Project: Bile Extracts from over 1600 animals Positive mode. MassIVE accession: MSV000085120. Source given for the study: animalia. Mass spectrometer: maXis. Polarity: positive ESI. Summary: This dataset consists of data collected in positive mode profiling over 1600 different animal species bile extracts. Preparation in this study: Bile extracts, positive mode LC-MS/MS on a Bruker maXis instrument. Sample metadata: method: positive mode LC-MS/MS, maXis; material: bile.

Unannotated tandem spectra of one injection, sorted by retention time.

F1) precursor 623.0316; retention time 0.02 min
++++ [> 70 %]:
540.0049, 623.0314
+++ [30–70 %]:
477.9895, 558.0143
++ [10–30 %]:
331.9521, 393.9694, 413.9734, 415.9725, 455.9855, 475.9944, 541.0111
+ [≤ 10 %]:
287.9467, 289.9408, 290.9278, 351.9586, 353.9574, 395.9655, 457.9844

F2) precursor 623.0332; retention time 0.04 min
++++ [> 70 %]:
540.0071, 623.0315
+++ [30–70 %]:
477.9875, 558.0167
++ [10–30 %]:
331.9525, 393.9695, 413.9763, 415.9689, 455.9877, 475.9948, 541.0069
+ [≤ 10 %]:
125.9927, 289.9430, 329.9606, 351.9558, 391.9746, 395.9668, 457.9796

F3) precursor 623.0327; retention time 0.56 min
++++ [> 70 %]:
540.0070, 623.0290
+++ [30–70 %]:
477.9890, 558.0178
++ [10–30 %]:
331.9542, 351.9606, 393.9706, 413.9788, 415.9745, 455.9884, 475.9930, 541.0101
+ [≤ 10 %]:
289.9435, 333.9474, 353.9549, 373.9649, 395.9672, 457.9922

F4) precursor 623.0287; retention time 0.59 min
++++ [> 70 %]:
540.0050, 623.0327
+++ [30–70 %]:
477.9886, 558.0167
++ [10–30 %]:
331.9561, 393.9698, 413.9766, 415.9714, 455.9884, 475.9937, 541.0088
+ [≤ 10 %]:
125.9930, 287.9502, 289.9405, 351.9582, 353.9539, 395.9656, 457.9842

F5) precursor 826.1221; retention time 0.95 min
++++ [> 70 %]:
622.0278
+++ [30–70 %]:
188.0708
++ [10–30 %]:
205.0972
+ [≤ 10 %]:
146.0446, 188.0323, 189.0779, 621.8735, 622.9848, 623.0322, 624.0145

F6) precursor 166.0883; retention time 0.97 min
++++ [> 70 %]:
138.0552
++ [10–30 %]:
121.0290, 139.0657
+ [≤ 10 %]:
95.0650, 108.0292, 120.0520, 120.0876, 122.0349, 137.9898, 149.0417

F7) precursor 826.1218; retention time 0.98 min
++++ [> 70 %]:
622.0298
+++ [30–70 %]:
188.0735
++ [10–30 %]:
205.0985, 623.0331
+ [≤ 10 %]:
132.0804, 146.0637, 189.0742, 205.0430, 540.0134, 621.8761, 622.9457, 624.0216

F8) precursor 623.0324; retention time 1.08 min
++++ [> 70 %]:
540.0040, 623.0310
+++ [30–70 %]:
477.9903, 558.0170
++ [10–30 %]:
331.9537, 351.9577, 393.9702, 413.9745, 415.9748, 455.9889, 475.9914, 541.0082
+ [≤ 10 %]:
289.9438, 333.9460, 353.9530, 373.9648, 395.9626, 457.9789

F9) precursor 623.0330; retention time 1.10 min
++++ [> 70 %]:
540.0049, 623.0327
+++ [30–70 %]:
477.9917
++ [10–30 %]:
331.9535, 351.9590, 393.9697, 413.9764, 415.9690, 455.9859, 475.9940, 541.0083, 558.0146
+ [≤ 10 %]:
289.9404, 333.9529, 373.9640, 395.9652, 457.9889, 478.9783

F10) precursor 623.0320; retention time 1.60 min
++++ [> 70 %]:
540.0056, 623.0332
+++ [30–70 %]:
477.9889, 558.0171
++ [10–30 %]:
331.9524, 351.9604, 393.9698, 413.9780, 415.9699, 455.9866, 475.9933, 541.0077
+ [≤ 10 %]:
269.9344, 287.9483, 289.9431, 329.9575, 353.9552, 457.9816

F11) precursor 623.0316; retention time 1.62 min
++++ [> 70 %]:
540.0064, 623.0328
+++ [30–70 %]:
477.9883, 558.0179
++ [10–30 %]:
331.9546, 393.9700, 413.9742, 415.9723, 455.9854, 475.9929, 541.0060
+ [≤ 10 %]:
269.9380, 289.9440, 351.9591, 353.9541, 457.9840, 478.9810, 559.0263

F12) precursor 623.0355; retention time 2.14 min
++++ [> 70 %]:
540.0063, 623.0303
+++ [30–70 %]:
477.9885, 558.0149
++ [10–30 %]:
331.9516, 393.9707, 413.9764, 415.9693, 455.9857, 475.9917, 541.0094
+ [≤ 10 %]:
289.9427, 329.9586, 351.9581, 353.9541, 373.9638, 457.9831, 478.9834

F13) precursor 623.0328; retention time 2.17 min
++++ [> 70 %]:
540.0062, 623.0325
+++ [30–70 %]:
477.9882, 558.0179
++ [10–30 %]:
331.9505, 351.9598, 393.9691, 413.9771, 415.9711, 455.9873, 475.9927, 541.0002
+ [≤ 10 %]:
287.9489, 289.9421, 291.9402, 333.9485, 353.9538, 457.9817

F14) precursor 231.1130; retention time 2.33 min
++++ [> 70 %]:
158.0998
+++ [30–70 %]:
130.0683, 143.0770, 168.0831
++ [10–30 %]:
118.0680, 144.0812, 146.0650, 154.0636, 156.0853, 159.1011, 169.0876
+ [≤ 10 %]:
128.0536, 145.0852, 155.0690, 156.0594, 159.0843, 170.0593, 188.0691

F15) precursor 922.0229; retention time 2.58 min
++++ [> 70 %]:
301.0699
++ [10–30 %]:
302.0750
+ [≤ 10 %]:
146.0433, 234.1381, 300.9755, 300.9987, 339.1083, 496.0846, 643.9964, 685.1611

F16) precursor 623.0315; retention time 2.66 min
++++ [> 70 %]:
540.0064, 623.0332
+++ [30–70 %]:
477.9883, 558.0159
++ [10–30 %]:
331.9514, 393.9691, 413.9790, 415.9701, 455.9884, 475.9949, 541.0078
+ [≤ 10 %]:
289.9441, 290.9220, 291.9353, 351.9555, 353.9572, 457.9836, 478.9897

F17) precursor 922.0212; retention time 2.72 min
++++ [> 70 %]:
922.0166
+++ [30–70 %]:
301.0733
+ [≤ 10 %]:
226.0269, 241.0836, 301.1588, 303.0737, 366.0565, 462.1392, 619.1074, 650.6105, 763.0063

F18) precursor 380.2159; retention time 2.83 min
++++ [> 70 %]:
380.2168
++ [10–30 %]:
334.2103
+ [≤ 10 %]:
108.0897, 136.0877, 152.0588, 154.0927, 155.0656, 197.0938, 221.1341, 233.1062, 237.1548, 246.1102, 251.1334, 265.1141, 282.1351, 334.1485, 335.1949, 378.1892

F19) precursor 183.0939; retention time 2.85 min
++++ [> 70 %]:
183.0927
++ [10–30 %]:
115.0574
+ [≤ 10 %]:
97.9561, 100.0724, 102.9775, 108.0916, 113.9576, 130.9647, 131.9486, 140.0592, 142.0702, 154.9894, 156.0912, 168.0716

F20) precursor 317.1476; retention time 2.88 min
++++ [> 70 %]:
317.1464
++ [10–30 %]:
135.0920, 181.0927, 271.1405
+ [≤ 10 %]:
108.0840, 123.9570, 124.1174, 133.0629, 136.0844, 143.0784, 150.0652, 158.0963, 174.0959, 180.0951, 199.1159, 231.1526, 249.1129, 272.1484

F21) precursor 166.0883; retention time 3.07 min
++++ [> 70 %]:
138.0560
++ [10–30 %]:
120.0502, 121.0303, 139.0621
+ [≤ 10 %]:
149.0404

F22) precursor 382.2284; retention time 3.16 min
++++ [> 70 %]:
382.2321
+++ [30–70 %]:
336.2295
++ [10–30 %]:
237.1605, 239.1814, 265.1556, 337.2266, 380.2152
+ [≤ 10 %]:
96.0855, 121.0789, 159.1015, 165.0609, 184.0766, 223.1459, 255.1619, 269.1473, 283.1622, 284.1753, 337.1346

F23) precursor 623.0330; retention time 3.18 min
++++ [> 70 %]:
540.0073, 623.0316
+++ [30–70 %]:
477.9869, 558.0184
++ [10–30 %]:
331.9537, 393.9677, 413.9797, 415.9725, 455.9872, 475.9931, 541.0090
+ [≤ 10 %]:
269.9371, 287.9470, 289.9464, 290.9280, 351.9613, 395.9683, 457.9867

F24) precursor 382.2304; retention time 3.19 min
++++ [> 70 %]:
382.2327
++ [10–30 %]:
239.1755, 241.1545, 283.1670, 336.2259, 337.2296
+ [≤ 10 %]:
96.0857, 109.0925, 112.1144, 193.1713, 195.1106, 215.1423, 220.1297, 237.1533, 251.1234, 265.1462, 268.1469, 269.1459

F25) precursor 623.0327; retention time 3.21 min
++++ [> 70 %]:
540.0062, 623.0312
+++ [30–70 %]:
477.9903, 558.0165
++ [10–30 %]:
331.9521, 393.9712, 413.9749, 415.9729, 455.9857, 475.9928, 541.0074
+ [≤ 10 %]:
125.9932, 287.9436, 289.9436, 290.9273, 351.9592, 373.9641, 457.9812

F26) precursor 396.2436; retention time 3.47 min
++++ [> 70 %]:
253.1887, 350.2425
+++ [30–70 %]:
110.0753, 124.0825, 217.1008, 265.1643, 348.1945, 394.2354
++ [10–30 %]:
122.1043, 137.0637, 170.1167, 182.0888, 195.1264, 206.0824, 237.1503, 255.1590, 282.1718, 284.1666

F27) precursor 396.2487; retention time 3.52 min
++++ [> 70 %]:
396.2462
++ [10–30 %]:
253.1913, 255.1684, 350.2450, 394.2166
+ [≤ 10 %]:
143.0895, 165.0477, 181.1010, 191.1251, 194.0869, 195.1501, 219.1573, 225.1285, 237.1468, 251.1623, 254.1868, 337.1485, 367.1962

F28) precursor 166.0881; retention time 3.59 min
++++ [> 70 %]:
138.0560
++ [10–30 %]:
121.0343, 139.0558
+ [≤ 10 %]:
103.0562, 110.0626, 121.0545, 122.0311, 137.9890, 166.0915

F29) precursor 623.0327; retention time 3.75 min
++++ [> 70 %]:
540.0054, 623.0308
+++ [30–70 %]:
477.9871, 558.0129
++ [10–30 %]:
331.9518, 393.9695, 413.9781, 415.9745, 455.9879, 475.9920, 541.0080
+ [≤ 10 %]:
287.9459, 289.9424, 329.9564, 351.9588, 373.9632, 395.9671, 457.9794

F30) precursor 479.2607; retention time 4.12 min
++++ [> 70 %]:
479.2571
++ [10–30 %]:
110.0734, 477.2365
+ [≤ 10 %]:
120.0905, 144.0810, 149.0160, 152.0585, 176.1035, 182.0973, 184.0723, 193.1086, 195.1063, 243.1258, 251.1455, 251.1690, 252.0955, 476.2556, 477.3013

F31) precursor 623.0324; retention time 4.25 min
++++ [> 70 %]:
540.0067, 623.0323
+++ [30–70 %]:
477.9915, 558.0158
++ [10–30 %]:
331.9544, 393.9719, 413.9759, 415.9688, 455.9855, 475.9879, 541.0087
+ [≤ 10 %]:
287.9496, 289.9413, 351.9585, 353.9542, 457.9828, 478.9769, 559.0214

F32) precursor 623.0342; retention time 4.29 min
++++ [> 70 %]:
540.0065, 623.0322
+++ [30–70 %]:
477.9893, 558.0165
++ [10–30 %]:
331.9535, 393.9697, 413.9752, 415.9742, 455.9854, 475.9928, 541.0077
+ [≤ 10 %]:
289.9406, 351.9605, 353.9559, 373.9658, 395.9652, 457.9805, 478.9878

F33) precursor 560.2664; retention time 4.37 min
++++ [> 70 %]:
560.2585
+ [≤ 10 %]:
130.0658, 137.0416, 140.0754, 167.0581, 168.0368, 173.0971, 187.0802, 232.1087, 320.2471, 337.2458, 338.2550, 417.2452, 439.2996, 510.2090, 554.2630, 558.2410, 558.3189

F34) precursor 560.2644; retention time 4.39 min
++++ [> 70 %]:
560.2622
+ [≤ 10 %]:
123.0864, 136.0871, 137.0504, 187.1160, 188.1122, 206.1227, 215.0214, 264.1638, 319.1980, 327.1700, 337.2580, 365.2024, 407.2251, 503.2150, 508.2147, 524.2204, 557.3334

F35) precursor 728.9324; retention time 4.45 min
++++ [> 70 %]:
450.2648
+++ [30–70 %]:
451.2689, 486.2878
++ [10–30 %]:
325.2534, 452.2652, 468.2290, 468.2781, 469.2916
+ [≤ 10 %]:
107.0927, 283.2473, 288.0959, 302.1545, 338.2555, 431.1983, 451.1877, 470.2815, 487.2698, 508.2828

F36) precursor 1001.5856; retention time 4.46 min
++++ [> 70 %]:
450.2653, 480.2765
+++ [30–70 %]:
468.2768, 486.2878, 516.2971
++ [10–30 %]:
451.2680, 462.2659, 481.2789, 498.2854, 517.2991
+ [≤ 10 %]:
325.2489, 452.2704, 463.2713, 469.2786, 482.2785, 487.2881, 488.2896, 518.2889

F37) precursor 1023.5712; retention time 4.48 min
++++ [> 70 %]:
508.2700, 538.2827
+++ [30–70 %]:
480.2795, 516.2838, 520.2661
++ [10–30 %]:
383.2553, 450.2599, 462.2664, 480.2355, 481.2828, 486.2925, 490.2630, 491.2730, 509.2733, 517.2957, 539.2781
+ [≤ 10 %]:
487.2977, 510.2723

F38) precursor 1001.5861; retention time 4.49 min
++++ [> 70 %]:
450.2644, 480.2775
+++ [30–70 %]:
486.2878, 516.2988
++ [10–30 %]:
451.2682, 468.2743, 481.2788, 487.2907, 498.2857, 517.3068
+ [≤ 10 %]:
325.2528, 337.2462, 452.2589, 462.2583, 463.2518, 463.2729, 469.2813, 482.2751

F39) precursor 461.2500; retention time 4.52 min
++++ [> 70 %]:
461.2526
++ [10–30 %]:
459.2220
+ [≤ 10 %]:
121.0745, 123.0656, 125.1005, 126.0258, 136.0800, 137.0584, 145.1095, 151.0813, 158.0974, 169.1022, 173.1026, 175.1104, 179.1109, 235.0922, 443.2469, 459.2695

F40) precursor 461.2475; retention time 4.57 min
++++ [> 70 %]:
461.2509
++ [10–30 %]:
459.2281
+ [≤ 10 %]:
176.1035, 185.1231, 186.0984, 189.1705, 208.0652, 223.0717, 239.1783, 253.1898, 254.1882, 255.2079, 263.1319, 267.1159, 360.1490, 417.1682, 443.2454, 459.3005

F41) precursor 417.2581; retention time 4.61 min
++++ [> 70 %]:
417.2581
+ [≤ 10 %]:
107.0533, 111.0903, 121.0948, 157.1035, 168.1076, 175.9912, 187.1197, 201.0890, 204.1000, 233.0765, 260.0988, 293.1299, 314.1959, 397.1972, 398.2714, 415.1730, 415.2127

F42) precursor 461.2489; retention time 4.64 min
++++ [> 70 %]:
461.2502
+ [≤ 10 %]:
119.0885, 174.0881, 182.0848, 190.0872, 213.1360, 242.1045, 259.1301, 263.1216, 265.1099, 301.1672, 319.1298, 388.2088, 417.2253, 444.2664, 458.2391, 459.2331, 459.2950

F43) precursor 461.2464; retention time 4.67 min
++++ [> 70 %]:
461.2489
++ [10–30 %]:
126.0270, 147.1228, 201.1626, 208.0663, 215.1834
+ [≤ 10 %]:
105.0723, 119.0846, 145.1047, 159.1132, 173.1284, 175.1049, 187.1521, 199.1542, 239.1877, 302.1376, 321.2605, 459.2271

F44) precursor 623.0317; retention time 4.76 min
++++ [> 70 %]:
540.0066, 623.0329
+++ [30–70 %]:
477.9871
++ [10–30 %]:
331.9527, 393.9711, 415.9719, 455.9880, 475.9928, 541.0081, 558.0176
+ [≤ 10 %]:
287.9448, 289.9413, 291.9380, 329.9592, 351.9594, 353.9515, 413.9748, 457.9828

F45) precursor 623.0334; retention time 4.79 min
++++ [> 70 %]:
540.0043, 623.0297
+++ [30–70 %]:
477.9880, 558.0176
++ [10–30 %]:
331.9508, 351.9593, 393.9690, 413.9760, 415.9728, 455.9848, 475.9945, 541.0079
+ [≤ 10 %]:
269.9355, 289.9412, 290.9293, 291.9394, 329.9579, 457.9851

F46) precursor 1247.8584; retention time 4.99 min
++++ [> 70 %]:
431.2752
+++ [30–70 %]:
839.5648
++ [10–30 %]:
373.2721, 426.3196, 427.3248, 432.2790, 840.5715
+ [≤ 10 %]:
355.2599, 374.2747, 433.2816, 449.2870, 817.5825, 818.5844, 819.5912, 841.5734

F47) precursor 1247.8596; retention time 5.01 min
++++ [> 70 %]:
431.2750
+++ [30–70 %]:
839.5649
++ [10–30 %]:
373.2712, 426.3210, 427.3230, 432.2781, 840.5677
+ [≤ 10 %]:
355.2607, 356.2643, 374.2776, 433.2798, 449.2885, 817.5844, 818.5812, 819.5879, 841.5760

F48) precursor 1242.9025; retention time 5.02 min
++++ [> 70 %]:
426.3188
+++ [30–70 %]:
373.2719, 431.2728, 817.5842
++ [10–30 %]:
355.2610, 374.2751, 427.3241, 818.5859, 839.5667
+ [≤ 10 %]:
356.2669, 391.2838, 428.3265, 432.2812, 799.5758, 800.5770, 819.5912, 834.6119, 840.5762

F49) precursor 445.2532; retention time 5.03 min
++++ [> 70 %]:
445.2514
++ [10–30 %]:
443.2331
+ [≤ 10 %]:
107.0543, 119.0844, 121.0503, 133.1056, 147.1152, 152.0644, 233.0747, 265.1540, 301.1526, 321.1562, 329.1665, 330.1964, 357.1792, 361.2002, 403.2486, 415.2333

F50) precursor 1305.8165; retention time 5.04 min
++++ [> 70 %]:
489.2337
+++ [30–70 %]:
491.2311
++ [10–30 %]:
490.2380, 897.5201, 898.5243, 899.5328
+ [≤ 10 %]:
431.2713, 432.2706, 492.2372, 839.5744, 840.5715, 841.5748, 861.5486, 862.5472, 900.5311

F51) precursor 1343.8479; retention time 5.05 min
++++ [> 70 %]:
839.5627
+++ [30–70 %]:
431.2744, 840.5692
++ [10–30 %]:
432.2777, 841.5779
+ [≤ 10 %]:
449.2809, 839.3312, 839.3786

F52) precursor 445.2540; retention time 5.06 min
++++ [> 70 %]:
445.2523
++ [10–30 %]:
443.2438
+ [≤ 10 %]:
109.0676, 119.0873, 120.0823, 152.0606, 155.0823, 159.0800, 175.0450, 198.1381, 211.1162, 247.1757, 253.1923, 265.1400, 320.1588, 397.1719, 443.2098, 443.2983

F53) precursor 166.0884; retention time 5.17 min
++++ [> 70 %]:
138.0554
++ [10–30 %]:
120.0469, 121.0346, 139.0623
+ [≤ 10 %]:
109.0670, 110.0628, 137.9997, 148.0760

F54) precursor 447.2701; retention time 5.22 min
++++ [> 70 %]:
447.2670
+++ [30–70 %]:
445.2717
++ [10–30 %]:
413.3029
+ [≤ 10 %]:
105.0737, 121.0648, 131.0842, 133.1026, 135.1134, 145.1015, 149.0152, 152.0553, 173.1298, 213.1645, 215.1743, 223.0931, 223.1340, 225.1112, 367.2874

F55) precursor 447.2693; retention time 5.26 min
++++ [> 70 %]:
447.2691
+++ [30–70 %]:
445.2538
+ [≤ 10 %]:
105.0767, 130.0887, 131.0837, 147.1197, 152.0605, 163.0766, 172.1118, 184.0733, 188.0764, 221.1173, 251.1836, 297.0995, 356.1562, 413.3100, 430.2643, 445.1281

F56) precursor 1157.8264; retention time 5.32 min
++++ [> 70 %]:
401.2661
++ [10–30 %]:
402.2738, 779.5390
+ [≤ 10 %]:
343.2600, 361.2843, 396.3127, 399.2171, 401.1574, 402.2047, 403.2614, 419.2722, 442.2976, 780.5511

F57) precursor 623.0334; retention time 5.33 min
++++ [> 70 %]:
540.0056, 623.0316
+++ [30–70 %]:
477.9893, 558.0176
++ [10–30 %]:
331.9540, 393.9713, 413.9722, 415.9732, 455.9878, 475.9917, 541.0073
+ [≤ 10 %]:
287.9461, 289.9417, 329.9578, 351.9496, 395.9660, 457.9860, 478.9833

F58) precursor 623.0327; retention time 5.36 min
++++ [> 70 %]:
540.0051, 623.0325
+++ [30–70 %]:
477.9898, 558.0151
++ [10–30 %]:
331.9549, 393.9709, 413.9789, 415.9706, 455.9873, 475.9937, 541.0099
+ [≤ 10 %]:
269.9356, 289.9423, 290.9294, 333.9486, 351.9622, 354.9403, 457.9826

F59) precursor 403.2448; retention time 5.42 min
++++ [> 70 %]:
333.3292
+++ [30–70 %]:
360.3318, 401.2440, 403.2433
++ [10–30 %]:
95.0579, 131.0853, 147.0803, 159.1165, 171.1206, 185.0996, 211.1483, 227.1355, 333.2624, 362.3496, 385.2594, 401.1709
+ [≤ 10 %]:
157.0704, 223.1443

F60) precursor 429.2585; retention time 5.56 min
++++ [> 70 %]:
429.2596
+++ [30–70 %]:
427.2456
+ [≤ 10 %]:
95.0535, 137.0570, 155.0890, 157.0918, 172.1119, 173.1246, 175.1140, 182.0833, 197.1029, 203.1714, 215.0923, 225.1475, 241.0432, 265.1224, 355.2665, 371.2268
